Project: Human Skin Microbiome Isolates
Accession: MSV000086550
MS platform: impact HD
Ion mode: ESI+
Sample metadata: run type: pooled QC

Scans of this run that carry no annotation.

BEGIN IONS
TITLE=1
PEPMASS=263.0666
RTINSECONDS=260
98.9438 10
104.0193 11
105.0025 12
130.9750 31
132.0177 132
133.0191 12
148.9879 20
158.0258 9
165.0478 9
166.9993 9
180.0587 29
190.0446 61
205.0550 10
206.0658 115
207.0719 46
208.0558 64
217.0569 53
218.0644 17
219.0728 220
220.0757 38
225.0269 21
234.0615 104
235.0695 428
236.0728 55
237.0728 9
245.0574 27
246.0618 11
263.0662 999
END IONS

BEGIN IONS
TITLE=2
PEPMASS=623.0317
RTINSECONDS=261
125.9641 37
269.9227 52
287.9350 45
289.9303 79
290.9140 47
291.9265 45
311.9354 39
329.9476 42
331.9433 134
333.9394 49
351.9508 94
353.9464 51
373.9556 49
391.9669 39
393.9630 245
395.9590 47
413.9705 159
415.9659 140
455.9826 223
457.9787 68
475.9897 254
477.9851 395
478.9829 41
540.0036 995
541.0062 104
558.0154 315
623.0322 999
END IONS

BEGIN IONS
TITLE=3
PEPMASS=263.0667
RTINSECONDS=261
92.9864 16
93.0378 11
98.9445 20
104.0191 14
130.0017 21
130.9737 37
132.0181 100
133.0209 30
148.9854 26
158.0251 17
167.0007 11
180.0588 29
181.0647 11
190.0433 43
205.0198 14
205.0623 11
206.0639 111
207.0110 25
207.0716 54
208.0563 53
208.9914 21
209.0622 15
217.0557 55
218.0671 55
219.0738 236
220.0776 35
225.0238 68
226.0268 10
227.0051 32
234.0609 71
235.0693 460
236.0734 57
245.0532 18
246.0702 10
263.0660 999
END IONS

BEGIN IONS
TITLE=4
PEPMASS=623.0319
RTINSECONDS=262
125.9640 40
269.9223 51
287.9348 49
289.9302 78
290.9146 46
291.9262 44
311.9350 36
329.9477 50
331.9427 139
333.9379 43
351.9503 102
352.9352 36
353.9467 57
373.9560 55
393.9627 253
395.9584 48
413.9705 175
415.9656 144
455.9829 209
457.9780 66
475.9894 237
477.9840 403
478.9835 42
540.0036 986
541.0052 103
558.0147 335
559.0175 37
623.0311 999
END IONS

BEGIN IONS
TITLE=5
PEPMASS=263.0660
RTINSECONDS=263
98.9441 33
104.0184 39
130.0168 37
130.9751 65
132.0163 91
144.0229 47
148.9878 93
167.0012 51
180.0589 31
190.9848 29
206.0644 122
207.0714 56
208.0589 101
217.0567 58
219.0740 193
220.0819 26
225.0270 40
227.0061 59
234.0601 157
235.0698 444
236.0667 72
263.0655 999
END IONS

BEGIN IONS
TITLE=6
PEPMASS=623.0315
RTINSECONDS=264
125.9642 38
269.9220 56
287.9345 44
289.9301 78
290.9136 52
291.9259 40
311.9355 38
329.9478 42
331.9430 131
333.9390 42
351.9505 96
353.9467 48
373.9559 38
393.9632 255
395.9597 40
413.9703 150
415.9652 137
455.9824 192
457.9793 58
475.9893 223
477.9849 387
478.9829 45
540.0034 967
541.0058 108
558.0147 325
623.0313 999
END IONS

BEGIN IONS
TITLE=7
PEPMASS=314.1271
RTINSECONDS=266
184.0912 56
212.0882 120
213.0923 20
268.0821 999
269.0855 139
286.0932 74
END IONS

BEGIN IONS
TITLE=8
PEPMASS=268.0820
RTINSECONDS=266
112.9610 20
130.9748 93
148.9885 66
152.0330 19
156.0587 37
166.9979 24
168.0550 42
184.0910 884
185.0935 84
186.0905 21
196.0965 26
211.1226 20
212.0885 549
213.0925 69
240.0819 29
268.0824 999
END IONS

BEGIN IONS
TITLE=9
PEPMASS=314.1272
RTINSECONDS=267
184.0902 57
212.0883 124
268.0822 999
269.0850 141
270.0895 21
286.0940 66
END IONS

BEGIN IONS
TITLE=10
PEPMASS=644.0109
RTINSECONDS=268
130.9751 93
148.9879 41
205.0199 43
336.1091 999
337.1100 100
644.0120 159
END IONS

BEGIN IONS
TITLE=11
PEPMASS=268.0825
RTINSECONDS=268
98.9432 27
130.9748 108
148.9879 75
156.0583 53
167.0006 25
184.0908 695
185.0949 98
186.0920 37
194.9927 27
212.0885 521
213.0915 61
240.0887 21
268.0821 999
END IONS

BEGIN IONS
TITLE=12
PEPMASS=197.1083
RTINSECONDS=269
70.0298 393
72.0459 212
72.9025 65
98.0295 619
98.9448 378
100.0456 105
111.9997 65
116.9581 92
124.0846 559
124.9910 52
125.0870 51
130.9721 58
134.9694 72
141.1120 110
148.9881 55
150.9449 77
153.0422 139
154.0491 999
155.0559 139
168.9576 56
169.1111 290
195.0943 79
197.1092 237
END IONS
